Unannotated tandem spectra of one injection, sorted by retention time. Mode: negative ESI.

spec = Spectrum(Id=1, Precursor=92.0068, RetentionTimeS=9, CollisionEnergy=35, m_z=np.array([66.1699, 72.9929, 79.1267, 79.3833, 81.0968, 83.9875, 89.5895]), RelativeIntensity=np.array([68, 100, 62, 63, 67, 70, 63]))

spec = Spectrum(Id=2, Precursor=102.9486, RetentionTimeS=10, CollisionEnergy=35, m_z=np.array([57.0343, 59.0136, 62.2224, 66.1805, 79.8830]), RelativeIntensity=np.array([76, 100, 49, 49, 51]))

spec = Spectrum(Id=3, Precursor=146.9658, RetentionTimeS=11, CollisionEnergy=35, m_z=np.array([58.9587, 61.9881]), RelativeIntensity=np.array([3, 100]))

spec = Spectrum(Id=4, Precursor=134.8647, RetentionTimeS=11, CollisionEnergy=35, m_z=np.array([64.9244, 75.0086, 89.0241, 119.9471, 134.8649]), RelativeIntensity=np.array([2, 5, 100, 2, 28]))

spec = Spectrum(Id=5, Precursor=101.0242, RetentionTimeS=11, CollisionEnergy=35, m_z=np.array([57.0342, 58.6403, 61.2230, 67.3290, 73.4924, 85.2770, 90.2921, 90.4786, 95.4541, 99.3774, 101.0238]), RelativeIntensity=np.array([100, 83, 83, 88, 95, 88, 88, 86, 86, 90, 92]))

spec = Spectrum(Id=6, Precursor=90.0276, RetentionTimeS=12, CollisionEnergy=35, m_z=np.array([72.8948, 79.9719, 90.0275]), RelativeIntensity=np.array([31, 29, 100]))

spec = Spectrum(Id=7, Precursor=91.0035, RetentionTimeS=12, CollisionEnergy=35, m_z=np.array([50.9138, 50.9187, 51.0290, 57.0092, 58.0045, 59.0249, 60.9582, 61.9584, 61.9603, 63.9700, 66.0309, 66.0421, 66.0454, 67.0005, 68.9588, 70.0288, 71.8808, 72.9928, 76.0841, 79.1097, 87.9373, 88.9222]), RelativeIntensity=np.array([49, 49, 47, 51, 48, 42, 46, 44, 39, 44, 43, 43, 49, 54, 47, 53, 46, 100, 47, 41, 42, 43]))

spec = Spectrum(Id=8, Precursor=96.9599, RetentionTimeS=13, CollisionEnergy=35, m_z=np.array([78.9588, 79.9571, 96.9598]), RelativeIntensity=np.array([9, 51, 100]))

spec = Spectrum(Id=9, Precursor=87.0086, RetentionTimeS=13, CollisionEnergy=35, m_z=np.array([58.4677, 87.0085]), RelativeIntensity=np.array([27, 100]))

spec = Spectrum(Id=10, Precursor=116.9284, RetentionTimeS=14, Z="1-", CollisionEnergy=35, m_z=np.array([73.0292, 99.9255, 116.9282]), RelativeIntensity=np.array([5, 100, 75]))

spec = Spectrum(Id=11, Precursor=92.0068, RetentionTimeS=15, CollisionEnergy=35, m_z=np.array([52.6597, 54.3366, 54.8741, 57.4973, 58.6219, 63.2531, 79.8111, 83.0476, 88.4257, 88.4288]), RelativeIntensity=np.array([86, 82, 99, 86, 100, 96, 80, 90, 80, 98]))

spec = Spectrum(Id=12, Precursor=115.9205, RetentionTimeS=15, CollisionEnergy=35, m_z=np.array([74.0245, 97.9310, 99.9255, 115.9203]), RelativeIntensity=np.array([21, 43, 100, 91]))

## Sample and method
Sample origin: Homo sapiens
MS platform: Thermo Fusion Tribrid Orbitrap
This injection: treatment: none (non-IBD control); clinical group: non-IBD control; material: colon biopsy; sample source: Biopsy; chromatography: Reversed phase; ACQUITY UPLC CSH C18 (100 x 1 mm, 1.7 um)
Study: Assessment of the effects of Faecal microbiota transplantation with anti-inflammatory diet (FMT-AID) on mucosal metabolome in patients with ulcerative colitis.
